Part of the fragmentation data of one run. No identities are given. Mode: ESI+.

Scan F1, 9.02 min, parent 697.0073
117.0913 (13), 282.2810 (16), 300.2953 (10), 349.1885 (10), 355.2976 (15), 384.3299 (100), 401.2337 (10), 401.3582 (52), 447.3052 (17), 505.3343 (16), 563.3813 (10), 621.4127 (12), 665.6037 (38), 679.4673 (17), 693.4744 (26), 694.4668 (22), 695.4934 (24)

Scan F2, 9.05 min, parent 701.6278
105.0729 (3), 117.0705 (4), 131.0886 (4), 145.1022 (3), 349.1883 (3), 355.3036 (7), 356.3076 (2), 365.1409 (2), 384.3302 (87), 385.3344 (32), 386.3309 (3), 401.3581 (47), 402.3621 (15), 403.3689 (2), 665.6049 (29), 666.6127 (13), 667.6157 (3), 698.4783 (33), 698.9786 (23), 699.4842 (100), 699.8743 (2), 699.9882 (72)

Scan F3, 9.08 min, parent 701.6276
99.0819 (2), 131.0867 (3), 145.1040 (3), 175.1349 (4), 266.2587 (2), 349.1884 (2), 355.3018 (7), 361.1652 (2), 365.1419 (4), 367.3044 (2), 384.2638 (2), 384.3289 (68), 385.3345 (24), 386.3377 (2), 401.3568 (29), 402.3625 (8), 665.6078 (17), 666.6066 (13), 667.6025 (3), 697.9692 (3), 698.4776 (48), 698.8815 (2), 698.9788 (52), 699.3472 (2), 699.4847 (100), 699.9860 (69)

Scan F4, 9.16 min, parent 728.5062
117.0889 (2), 175.1350 (2), 233.1718 (1), 313.1834 (1), 447.2997 (1), 505.3293 (2), 563.3820 (2), 621.4249 (2), 679.4628 (1), 724.9799 (3), 725.4999 (7), 725.8356 (8), 726.1730 (6), 726.5117 (4), 726.8367 (1), 728.5054 (100)

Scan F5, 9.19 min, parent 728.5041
117.0957 (1), 157.1056 (1), 175.1367 (1), 186.1243 (1), 233.1749 (1), 313.2015 (1), 337.1090 (1), 389.2499 (1), 447.3043 (2), 505.3398 (2), 563.3871 (2), 621.4136 (1), 679.4734 (1), 724.9774 (1), 725.3854 (1), 725.5039 (6), 725.8359 (6), 725.9930 (1), 726.1245 (1), 726.1726 (4), 726.5087 (3), 726.8415 (1), 728.5053 (100)

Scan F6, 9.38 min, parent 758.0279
117.0918 (2), 175.1349 (1), 186.1236 (2), 197.1133 (1), 215.1479 (1), 331.2128 (1), 337.1119 (1), 389.2553 (1), 447.2935 (2), 448.3007 (1), 505.3383 (2), 506.3486 (1), 563.3817 (2), 564.3807 (1), 621.4293 (2), 622.4229 (1), 679.4857 (1), 680.4802 (1), 754.5099 (1), 755.4636 (2), 755.5608 (2), 756.5145 (7), 758.0276 (100)

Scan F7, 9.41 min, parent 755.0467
115.0743 (43), 117.0940 (64), 157.1030 (40), 175.1359 (39), 186.1267 (37), 215.1470 (42), 233.1755 (35), 291.2188 (31), 337.1133 (47), 389.2525 (57), 445.2307 (61), 447.2988 (98), 505.3357 (100), 563.3782 (79), 564.3851 (37), 621.4208 (59), 679.4648 (44), 737.5182 (51), 738.5103 (33), 751.5302 (53), 752.5300 (41), 753.5457 (61)

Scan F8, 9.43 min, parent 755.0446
99.0813 (37), 117.0924 (69), 157.1046 (71), 175.1330 (68), 215.1477 (49), 233.1785 (39), 331.2105 (50), 389.2524 (49), 445.2329 (37), 447.2984 (94), 505.3176 (53), 563.3786 (100), 621.4417 (59), 679.4545 (59), 737.5052 (40), 751.5524 (47), 752.5117 (59), 753.5342 (62)

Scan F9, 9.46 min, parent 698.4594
282.2803 (13), 300.2895 (6), 384.3331 (11), 385.3357 (6), 401.3583 (5), 665.6065 (9), 675.4550 (6), 680.6606 (13), 695.5548 (11), 698.4584 (100)

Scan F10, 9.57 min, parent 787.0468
117.0919 (2), 175.1318 (1), 186.1277 (1), 215.1456 (1), 233.1768 (1), 331.2084 (1), 371.2407 (1), 389.2537 (2), 390.2710 (1), 447.2962 (2), 505.3456 (3), 563.3757 (2), 564.3823 (1), 621.4277 (1), 622.4214 (1), 679.4707 (1), 737.5026 (2), 785.5375 (9), 787.0477 (100)

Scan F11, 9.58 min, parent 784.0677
117.0918 (54), 175.1336 (46), 186.1250 (27), 233.1776 (72), 313.2025 (30), 331.2135 (29), 337.1082 (43), 371.2478 (23), 389.2618 (39), 445.2790 (26), 447.2974 (95), 505.3418 (54), 563.3768 (100), 564.3810 (23), 621.4177 (41), 622.4240 (31), 679.4691 (57), 680.4765 (25), 725.8340 (34), 737.5263 (42), 738.5244 (23)

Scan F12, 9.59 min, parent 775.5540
87.0455 (19), 99.0811 (21), 115.0771 (38), 117.0923 (94), 157.1026 (37), 157.1207 (24), 175.1341 (55), 186.1260 (35), 233.1751 (54), 313.2003 (21), 331.2128 (26), 389.2560 (93), 445.2841 (24), 447.2948 (100), 448.3019 (24), 503.3260 (16), 505.3403 (80), 506.3407 (23), 561.3696 (21), 563.3804 (74), 564.3843 (16), 619.4017 (17), 621.4236 (65), 622.4260 (23), 679.4642 (53), 680.4677 (27), 737.5085 (40), 738.5101 (20)

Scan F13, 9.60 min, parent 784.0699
115.0774 (23), 117.0915 (72), 157.1065 (20), 175.1340 (100), 186.1261 (21), 215.1472 (36), 233.1700 (17), 244.1685 (16), 273.1893 (20), 291.2169 (20), 313.1947 (17), 337.1046 (22), 365.1337 (16), 389.2459 (40), 445.2884 (22), 447.2992 (74), 503.3339 (18), 505.3337 (52), 506.3462 (22), 563.3799 (40), 564.3869 (25), 621.4215 (49), 679.4607 (44), 725.5096 (18), 726.1672 (31), 737.5028 (36), 738.5243 (17), 784.0644 (16)

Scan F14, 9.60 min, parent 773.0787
115.0758 (37), 117.0923 (65), 157.1061 (22), 157.1217 (25), 175.1338 (47), 186.1249 (35), 233.1770 (37), 313.2015 (23), 331.2099 (29), 371.2455 (16), 387.2393 (26), 389.2545 (71), 445.2820 (21), 447.2984 (88), 448.2952 (14), 503.3192 (21), 505.3397 (100), 506.3427 (22), 561.3651 (14), 563.3822 (60), 564.3838 (35), 621.4200 (50), 622.4223 (23), 679.4661 (52), 680.4698 (14), 735.4944 (16), 737.5067 (36), 738.5134 (16)

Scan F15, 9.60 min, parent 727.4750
79.0635 (4), 87.0470 (4), 108.0866 (8), 117.0924 (7), 137.1040 (4), 175.1371 (5), 186.1264 (5), 233.1747 (4), 447.3036 (6), 621.4268 (4), 704.4838 (5), 704.9705 (7), 725.5027 (28), 725.8346 (36), 727.4800 (100)

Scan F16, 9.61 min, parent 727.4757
108.0878 (7), 115.0764 (4), 117.0931 (7), 175.1329 (5), 284.8113 (3), 337.1131 (4), 429.2862 (4), 679.4537 (4), 704.4811 (6), 725.0146 (3), 725.5010 (20), 725.8380 (23), 727.4774 (100)

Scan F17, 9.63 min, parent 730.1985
108.0875 (8), 117.0933 (6), 137.1081 (6), 175.1348 (3), 186.1252 (5), 679.4604 (4), 704.4669 (5), 704.9739 (4), 726.4911 (4), 727.4783 (99), 727.9758 (100), 728.4835 (36)

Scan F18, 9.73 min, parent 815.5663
117.0922 (2), 157.1238 (1), 175.1344 (2), 215.1663 (1), 331.2091 (1), 337.1089 (3), 409.2699 (1), 447.3098 (2), 505.3421 (4), 563.3817 (2), 621.4264 (2), 679.4734 (2), 737.5109 (2), 815.5661 (100)

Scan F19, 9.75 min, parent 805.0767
99.0818 (22), 117.0921 (74), 157.1042 (23), 157.1226 (28), 175.1356 (55), 186.1273 (30), 233.1769 (28), 313.2021 (34), 331.2126 (27), 371.2434 (22), 389.2551 (58), 390.2628 (17), 447.2972 (100), 448.3005 (15), 503.3232 (14), 505.3391 (75), 506.3408 (21), 561.3598 (15), 563.3785 (65), 564.3818 (15), 619.4063 (17), 621.4240 (52), 679.4684 (51), 680.4669 (21), 737.5104 (39), 738.5179 (13), 795.5512 (26), 803.2332 (15)

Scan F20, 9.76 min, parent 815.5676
117.0917 (2), 157.1067 (2), 175.1357 (2), 186.1244 (1), 313.2038 (1), 337.1112 (2), 371.2449 (1), 389.2567 (2), 447.2955 (2), 505.3387 (2), 506.3444 (1), 563.3799 (2), 621.4196 (1), 677.4589 (1), 679.4653 (2), 737.5047 (2), 796.5817 (1), 813.0864 (1), 813.6357 (1), 815.5667 (100)

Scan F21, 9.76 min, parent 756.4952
87.0457 (7), 733.5035 (4), 756.4968 (100)

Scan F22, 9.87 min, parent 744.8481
117.0918 (5), 157.1068 (6), 409.2767 (7), 525.3543 (5), 563.3772 (5), 621.4191 (6), 741.5896 (5), 744.8499 (100)

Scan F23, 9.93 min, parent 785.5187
87.0454 (6), 157.1006 (4), 175.1335 (5), 337.1028 (5), 341.1989 (5), 475.2989 (5), 707.4573 (6), 762.5150 (6), 763.5100 (4), 785.5175 (100)

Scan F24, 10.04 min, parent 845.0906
99.0811 (1), 117.0940 (2), 447.2937 (2), 505.3405 (2), 563.3818 (1), 679.4677 (4), 843.5806 (8), 845.0873 (100)

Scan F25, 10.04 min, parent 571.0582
365.1454 (6), 571.0547 (100)

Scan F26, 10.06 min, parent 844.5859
186.1245 (2), 337.1135 (3), 389.2539 (5), 563.3773 (4), 621.4309 (2), 795.5539 (3), 844.5834 (100)

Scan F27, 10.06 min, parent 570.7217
232.1155 (11), 261.1308 (6), 365.1433 (7), 423.1868 (8), 568.4974 (6), 570.7209 (100)

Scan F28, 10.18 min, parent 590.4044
99.0814 (2), 174.0760 (3), 175.0717 (2), 232.1060 (2), 233.1155 (2), 247.0536 (2), 262.1355 (2), 447.2997 (2), 467.3148 (2), 590.4023 (100)

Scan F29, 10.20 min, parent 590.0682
155.0784 (2), 174.0730 (3), 175.0692 (2), 203.0943 (6), 204.0961 (2), 232.1162 (4), 249.0662 (2), 261.1398 (2), 365.1507 (3), 389.2550 (2), 505.3328 (2), 563.3784 (3), 587.5609 (3), 590.0692 (100)

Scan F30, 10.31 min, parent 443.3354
441.3175 (14), 443.3364 (100)

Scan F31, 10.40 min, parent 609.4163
87.0448 (2), 108.0850 (2), 115.0764 (2), 117.0931 (2), 174.0753 (2), 203.0960 (2), 232.1144 (3), 261.1354 (2), 365.1520 (1), 389.2515 (2), 409.2706 (2), 438.2875 (2), 467.3097 (2), 505.3395 (2), 563.3832 (2), 609.4151 (100)

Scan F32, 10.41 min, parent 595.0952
59.0531 (12), 87.0456 (48), 99.0812 (29), 101.0963 (11), 108.0867 (100), 115.0771 (27), 117.0925 (51), 137.1076 (34), 157.1218 (34), 166.1291 (34), 175.1327 (58), 186.1244 (19), 195.1528 (15), 233.1754 (29), 291.2234 (12), 313.1997 (8), 331.2148 (12), 353.2328 (9), 371.2442 (9), 389.2517 (35), 429.2832 (13), 445.2812 (13), 447.2964 (62), 487.3306 (8), 503.3304 (9), 505.3332 (38), 563.3764 (21), 564.3856 (13)

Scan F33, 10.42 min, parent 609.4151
117.0905 (3), 174.0753 (3), 175.1369 (1), 186.1250 (2), 203.0884 (1), 232.1142 (2), 249.0640 (1), 313.1955 (2), 328.1806 (1), 331.2076 (2), 380.2515 (2), 389.2552 (1), 409.2693 (2), 438.2897 (2), 447.2955 (2), 467.3057 (1), 496.3298 (1), 496.8362 (1), 505.3389 (3), 554.8834 (1), 563.3799 (2), 609.4144 (100)

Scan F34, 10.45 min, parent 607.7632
117.0905 (34), 142.0713 (40), 155.0805 (68), 174.0729 (100), 175.1325 (55), 203.0928 (82), 232.1146 (61), 249.0630 (75), 261.1359 (49), 313.1964 (43), 332.2096 (38), 389.2543 (61), 423.2005 (35), 438.2880 (40), 447.2951 (84), 505.3244 (53), 563.3813 (56)

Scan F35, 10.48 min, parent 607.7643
87.0431 (32), 117.0911 (48), 174.0700 (52), 203.0954 (100), 232.1196 (61), 249.0625 (57), 261.1364 (59), 328.1907 (30), 350.2217 (31), 389.2634 (30), 409.7718 (47), 438.2862 (59), 447.2935 (76), 525.3449 (33), 563.3862 (45)

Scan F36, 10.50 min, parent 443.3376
399.2324 (6), 441.3189 (6), 443.3357 (100)

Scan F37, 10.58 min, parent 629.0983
99.0836 (2), 117.0893 (3), 155.0791 (2), 157.1230 (1), 175.1351 (2), 232.1145 (2), 268.8785 (2), 286.8875 (3), 290.1619 (2), 351.2305 (2), 371.2410 (2), 380.2527 (2), 389.2518 (1), 409.2609 (2), 438.2984 (2), 445.2815 (2), 447.3034 (2), 467.3187 (2), 496.3317 (2), 505.3385 (3), 563.3787 (3), 621.4189 (6), 629.0963 (100)

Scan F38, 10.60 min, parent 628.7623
115.0778 (2), 117.0917 (3), 174.0738 (2), 175.1354 (2), 203.0934 (3), 204.0920 (2), 215.1480 (2), 232.1120 (3), 249.0596 (1), 273.1854 (1), 286.8812 (2), 307.1096 (1), 331.2120 (2), 342.2174 (2), 371.2431 (2), 389.2549 (3), 409.2643 (1), 409.7701 (3), 438.2910 (3), 447.2912 (4), 467.3144 (2), 496.3288 (2), 505.3333 (3), 513.2630 (1), 563.3843 (2), 621.4216 (3), 625.3949 (1), 628.7629 (100)

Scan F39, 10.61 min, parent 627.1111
117.0913 (2), 155.0764 (3), 174.0759 (3), 175.0703 (3), 186.1244 (4), 203.0968 (4), 215.1471 (2), 232.1112 (6), 261.1334 (4), 328.1723 (3), 351.2218 (3), 380.2490 (3), 380.7558 (3), 389.2538 (7), 438.2929 (4), 438.7899 (4), 447.3004 (6), 480.0028 (3), 541.0182 (3), 542.0153 (9), 560.0218 (3), 563.3825 (3), 621.4197 (3), 623.0344 (7), 624.0379 (100), 624.3811 (4), 625.0394 (12), 625.3822 (3)

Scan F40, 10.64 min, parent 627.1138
117.0922 (5), 155.0772 (3), 174.0743 (5), 175.1348 (5), 203.0941 (5), 232.1149 (5), 261.1394 (3), 313.1996 (4), 380.2492 (3), 389.2531 (5), 409.2651 (3), 438.2882 (8), 438.7955 (6), 447.2986 (6), 448.3015 (3), 477.9968 (3), 496.8303 (3), 505.3350 (6), 506.3376 (3), 541.0164 (4), 542.0162 (9), 560.0273 (4), 563.3792 (6), 621.4203 (6), 623.0334 (9), 624.0381 (100), 624.3837 (5), 625.0428 (11)

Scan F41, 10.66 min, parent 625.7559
331.9566 (3), 393.9733 (4), 413.9766 (3), 415.9758 (3), 455.9871 (4), 475.9948 (6), 477.9922 (8), 478.9914 (3), 540.0090 (15), 541.0134 (9), 558.0176 (7), 559.0197 (3), 622.0319 (96), 623.0350 (100), 623.3793 (3), 624.0389 (17)

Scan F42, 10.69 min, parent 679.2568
243.1008 (3), 288.8838 (8), 290.8792 (6), 337.1086 (52), 338.1075 (12), 365.1385 (100), 366.1386 (16), 677.4167 (9), 677.4863 (3)

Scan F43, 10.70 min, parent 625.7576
331.9574 (3), 351.9622 (2), 393.9729 (4), 413.9786 (3), 415.9733 (3), 455.9904 (3), 475.9987 (4), 477.9897 (7), 478.9930 (2), 540.0085 (16), 541.0128 (9), 558.0225 (6), 559.0196 (2), 622.0329 (93), 623.0349 (100), 624.0364 (17)

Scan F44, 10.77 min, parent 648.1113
337.1049 (74), 338.1112 (5), 447.2982 (5), 505.3371 (4), 648.1086 (100)

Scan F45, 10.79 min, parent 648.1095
117.0907 (3), 204.0940 (2), 331.2176 (3), 337.1068 (39), 338.1122 (6), 380.2471 (4), 389.2541 (4), 409.2669 (5), 438.2906 (4), 467.2957 (3), 496.3267 (3), 505.3415 (2), 648.1085 (100)

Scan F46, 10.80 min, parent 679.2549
270.8718 (5), 286.8830 (3), 288.8802 (5), 337.1025 (36), 338.1096 (12), 365.1388 (100), 366.1396 (18), 677.4113 (7)

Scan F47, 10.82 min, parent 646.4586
117.0920 (17), 175.1352 (28), 186.1261 (23), 203.0910 (13), 232.1165 (23), 233.1130 (15), 249.0629 (17), 273.1859 (20), 290.1588 (13), 331.2113 (37), 337.1073 (100), 342.2287 (18), 380.2451 (24), 389.2452 (22), 409.2686 (38), 438.2921 (51), 438.7914 (16), 439.2850 (16), 447.2913 (49), 467.3127 (17), 496.3315 (27), 505.3383 (27), 563.3735 (29), 564.3843 (14), 622.4294 (14)

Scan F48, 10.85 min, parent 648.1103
117.0925 (2), 174.0735 (2), 175.1349 (2), 186.1269 (2), 203.0958 (1), 233.1709 (2), 313.2051 (2), 337.1062 (14), 338.1091 (3), 342.2188 (1), 371.2419 (1), 380.2455 (2), 389.2526 (4), 409.2664 (2), 409.7632 (1), 438.2918 (4), 447.2963 (4), 467.3123 (3), 496.3243 (3), 496.8356 (1), 503.3180 (1), 505.3416 (4), 506.3383 (1), 525.3512 (2), 563.3788 (4), 564.3890 (2), 621.4250 (4), 648.1085 (100)

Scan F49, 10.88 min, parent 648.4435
99.0805 (1), 157.1023 (1), 174.0721 (1), 175.1359 (2), 186.1263 (1), 232.1156 (1), 233.1123 (1), 233.1770 (1), 337.1070 (12), 338.1130 (2), 371.2408 (2), 380.2491 (2), 389.2528 (4), 409.2662 (3), 438.2919 (3), 438.7944 (1), 447.2944 (4), 448.3025 (1), 467.3106 (3), 495.3278 (1), 496.3307 (2), 496.8330 (1), 505.3367 (3), 525.8521 (1), 563.3815 (3), 621.4275 (2), 622.4212 (1), 648.4434 (100)

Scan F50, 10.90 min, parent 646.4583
117.0911 (79), 155.0768 (33), 157.1012 (38), 175.1339 (38), 186.1256 (55), 203.0931 (35), 232.1129 (42), 261.1342 (44), 313.1998 (48), 337.1048 (79), 351.2237 (58), 371.2421 (29), 380.2459 (61), 389.2538 (86), 409.2715 (67), 409.7662 (30), 438.2889 (74), 447.2920 (79), 448.3035 (29), 467.3084 (85), 467.8139 (64), 496.3299 (44), 505.3366 (86), 525.8532 (31), 545.3658 (33), 554.3763 (70), 563.3796 (59), 621.4160 (100)

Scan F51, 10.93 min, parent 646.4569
99.0809 (37), 117.0915 (68), 155.0798 (41), 174.0739 (49), 186.1246 (37), 203.0956 (33), 232.1166 (33), 233.1766 (41), 261.1364 (35), 313.2022 (29), 331.2114 (40), 337.1068 (86), 351.2277 (27), 389.2514 (72), 409.2688 (100), 438.2883 (41), 438.7824 (26), 447.2957 (95), 467.3089 (46), 467.8112 (31), 495.3233 (27), 496.3282 (40), 505.3364 (63), 525.8575 (27), 563.3771 (88), 564.3802 (26), 583.3926 (25), 621.4254 (61)

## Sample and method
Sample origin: Homo sapiens
Mass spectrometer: maXis
Preparation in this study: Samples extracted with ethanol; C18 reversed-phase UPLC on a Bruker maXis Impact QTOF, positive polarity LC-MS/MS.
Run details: material: skin swab; clinical group: healthy late preterm infant; method: C18 RP-UPLC maXis Impact positive mode
MassIVE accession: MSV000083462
